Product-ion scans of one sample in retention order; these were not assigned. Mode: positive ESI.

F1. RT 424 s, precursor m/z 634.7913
dominant, >30%: 230.1133
intermediate, 10-30%: 261.0074 70.0649 231.1163
minor, <10%: 634.7892 226.1182 213.0871

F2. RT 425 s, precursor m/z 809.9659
dominant, >30%: 360.1913
intermediate, 10-30%: 361.1947 263.1388 809.9625

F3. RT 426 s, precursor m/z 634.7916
dominant, >30%: 230.1133
intermediate, 10-30%: 261.0069 70.0651 231.1160
minor, <10%: 634.7889 226.1185 213.0868 468.2459 567.3120

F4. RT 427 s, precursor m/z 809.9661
dominant, >30%: 360.1924
intermediate, 10-30%: 361.1959 263.1395 809.9637

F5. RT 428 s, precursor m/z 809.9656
dominant, >30%: 360.1928
intermediate, 10-30%: 361.1958 263.1398 809.9642

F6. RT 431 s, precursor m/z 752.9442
dominant, >30%: 360.1920
intermediate, 10-30%: 263.1394 361.1949 752.9422
minor, <10%: 70.0651 459.2591

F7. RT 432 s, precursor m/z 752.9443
dominant, >30%: 360.1920
intermediate, 10-30%: 263.1391 361.1956 752.9419
minor, <10%: 70.0651 261.0078 264.1433

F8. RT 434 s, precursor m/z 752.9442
dominant, >30%: 360.1920
intermediate, 10-30%: 263.1391 361.1953 752.9417
minor, <10%: 70.0650 261.0071 264.1424

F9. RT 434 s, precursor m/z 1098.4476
dominant, >30%: 1098.4456 594.3244 365.2182 261.0071
intermediate, 10-30%: 330.0651 337.2235 838.4449 595.3271 609.3393 230.1136 245.1283
minor, <10%: 839.4491 366.2213 217.1333 577.2996 505.1288 262.0102 610.3420

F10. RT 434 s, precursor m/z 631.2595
dominant, >30%: 230.1135
intermediate, 10-30%: 70.0650 261.0073 231.1172
minor, <10%: 631.2567 337.2235 213.0871

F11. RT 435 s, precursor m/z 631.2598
dominant, >30%: 230.1134
intermediate, 10-30%: 70.0650 261.0067 231.1162
minor, <10%: 631.2563 213.0867 337.2232 183.1489

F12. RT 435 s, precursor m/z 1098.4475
dominant, >30%: 1098.4440 594.3239 261.0069 365.2180
intermediate, 10-30%: 330.0647 337.2229 838.4442 595.3264 609.3400 230.1134 245.1282
minor, <10%: 839.4475 366.2214 217.1334 610.3416 262.0099 505.1287 577.2979

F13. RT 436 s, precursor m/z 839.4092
dominant, >30%: 215.1387 839.4063
intermediate, 10-30%: 261.0072 245.1134 229.1552 316.1869 230.1136 216.1432
minor, <10%: 70.0651 837.4675 453.2477 826.3275 566.3303 251.1502 837.7998 837.3530 211.1444 836.9673

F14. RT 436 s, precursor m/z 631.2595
dominant, >30%: 230.1133
intermediate, 10-30%: 70.0650 261.0067 231.1163
minor, <10%: 631.2579 337.2232 213.0868 133.0605 183.1487

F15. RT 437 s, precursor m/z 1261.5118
dominant, >30%: 1261.5068 1001.5067
intermediate, 10-30%: 1002.5107 594.3245
minor, <10%: 595.3267 1003.5120 365.2184 261.0071 772.4004 408.1916 741.3920 230.1132 337.2231 773.4041 984.4818

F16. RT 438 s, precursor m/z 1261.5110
dominant, >30%: 1261.5111 1001.5101
intermediate, 10-30%: 1002.5132 594.3259
minor, <10%: 1003.5161 365.2192 595.3278 772.4044 261.0077 408.1938 230.1139 741.3936 773.4056 337.2234 838.4467 984.4850

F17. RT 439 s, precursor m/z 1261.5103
dominant, >30%: 1261.5109 1001.5106
intermediate, 10-30%: 1002.5139 594.3262
minor, <10%: 595.3290 365.2188 1003.5161 772.4049 261.0078 408.1940 741.3968 773.4059 984.4862 396.0761 337.2244 230.1142

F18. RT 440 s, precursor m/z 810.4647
dominant, >30%: 360.1926
intermediate, 10-30%: 810.4636 263.1400 245.1138 361.1960
minor, <10%: 808.7911 70.0653 229.1555 807.9483 807.4503 200.1395 228.1347 186.1239 244.1304 696.3925

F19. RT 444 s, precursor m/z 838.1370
dominant, >30%: 245.1128 838.1326
intermediate, 10-30%: 229.1541 246.1176 70.0650 583.3243 215.1389
minor, <10%: 342.1821 827.4250 653.3597 244.1297 455.2656 836.4696 453.2444 340.1602 230.1128

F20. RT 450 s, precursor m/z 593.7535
dominant, >30%: 245.1133
intermediate, 10-30%: 261.0074 70.0650
minor, <10%: 246.1165 229.1549 593.7535 197.1281 227.0191 342.1813 244.1298

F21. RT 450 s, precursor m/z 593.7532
dominant, >30%: 245.1136
intermediate, 10-30%: 261.0077 70.0650 246.1171
minor, <10%: 593.7531 229.1552 197.1287 227.0203 342.1826 86.0965 84.0443 199.0248 455.2661

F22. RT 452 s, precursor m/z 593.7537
dominant, >30%: 245.1134
intermediate, 10-30%: 261.0074 70.0650 246.1169
minor, <10%: 593.7527 197.1289 227.0198 342.1819 199.0254 455.2653 101.0709 86.0966

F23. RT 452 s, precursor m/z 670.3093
dominant, >30%: 215.1391 261.0070
intermediate, 10-30%: 670.3077 70.0650 216.1419
minor, <10%: 229.1545 316.1873 263.0036 227.0193 661.3038 262.0108 200.1397 199.0246 308.1978 86.0967 563.2408 230.1142 409.2450

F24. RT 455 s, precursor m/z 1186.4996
dominant, >30%: 1186.4973
intermediate, 10-30%: 682.3924 926.4966 927.5003 827.4282 261.0069
minor, <10%: 683.3945 554.3348 332.0814 583.3238 197.1279 373.1715 245.1129 455.2654 828.4330 441.2492 355.1612 928.5042

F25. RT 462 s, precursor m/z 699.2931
dominant, >30%: 229.1544 261.0067 699.2900
intermediate, 10-30%: 227.0190 183.1490 70.0650 199.0242 230.1574 262.0095
minor, <10%: 211.1440 263.0029 439.2906 330.0652

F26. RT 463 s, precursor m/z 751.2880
dominant, >30%: 229.1545 261.0071 751.2836
intermediate, 10-30%: 227.0195 199.0244 70.0648
minor, <10%: 235.1430 230.1574 262.0099 491.2856 136.0749 263.0027 263.1399 245.1263

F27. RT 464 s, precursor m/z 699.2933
dominant, >30%: 229.1545 261.0070 699.2900
intermediate, 10-30%: 227.0195 183.1489 70.0650 199.0246 262.0099 230.1576
minor, <10%: 211.1440 263.0029 439.2907 330.0652

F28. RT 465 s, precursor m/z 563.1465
dominant, >30%: 563.1429 181.0854 363.0395
intermediate, 10-30%: 364.0414 232.0958 300.0282 531.1175
minor, <10%: 182.0896 365.0356 70.0646 229.1544 348.0160 533.1022

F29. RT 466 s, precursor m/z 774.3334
dominant, >30%: 308.0514 774.3283 183.1482 211.1437
intermediate, 10-30%: 336.0453 309.0539 229.1537 70.0648 116.0699
minor, <10%: 326.2078 449.1314 310.0488 318.0602 421.1344 293.0276

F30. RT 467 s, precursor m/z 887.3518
dominant, >30%: 383.2278 887.3469 261.0063 229.1539
intermediate, 10-30%: 286.1753 245.1275 384.2308 217.1326 330.0639
minor, <10%: 262.0089 263.0028 155.0811 530.2956 230.1570 627.3478 227.0188 70.0649 337.2222

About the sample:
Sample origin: Burkholderia
MS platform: impact
Extract: solid-phase extraction
Strain: Burkholderia cenocepacia K56-2
Genotype: hmgA variant
Medium: LB
Project: Burkholderia trimethoprim LB
Tags: Burkholderia, Trimethoprim
